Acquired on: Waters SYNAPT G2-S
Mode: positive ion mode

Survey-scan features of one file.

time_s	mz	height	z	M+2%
252	541.260	1.7e5	1	-
253	244.028	2.7e5	1	-
253	131.049	1.3e5	1	-
253	262.038	1.2e5	1	-
253	218.049	9.2e4	1	-
253	103.054	8.8e4	-	-
253	200.038	8.3e4	1	-
255	475.324	2.0e5	1	-
258	170.060	9.0e4	1	-
262	225.043	7.7e4	1	-
264	569.312	3.7e5	1	-
264	585.287	1.3e5	1	-
272	372.237	1.7e5	1	-
276	613.338	5.4e5	1	6
276	629.312	2.2e5	1	13
276	473.295	2.1e5	-	-
276	608.383	8.5e4	1	-
276	211.064	8.5e4	1	-
282	227.059	1.9e5	1	-
282	209.048	8.9e4	1	-
285	673.332	1.7e5	-	-
285	652.403	7.7e4	-	-
286	657.358	4.1e5	-	-
288	556.269	3.1e5	1	6
293	308.113	1.0e5	1	-
295	701.383	4.2e5	1	9
295	717.357	1.7e5	1	15
295	362.186	8.7e4	2	-
298	663.824	8.8e4	2	-
302	745.409	3.7e5	1	9
302	761.383	1.6e5	1	16
302	384.199	1.2e5	2	-
302	381.191	7.7e4	2	-
307	789.434	3.0e5	1	-
307	805.408	1.3e5	-	-
307	406.212	1.3e5	2	-
307	403.204	7.9e4	2	-
310	234.146	1.0e5	-	-
310	257.077	8.1e4	-	-
311	255.062	1.0e6	1	5
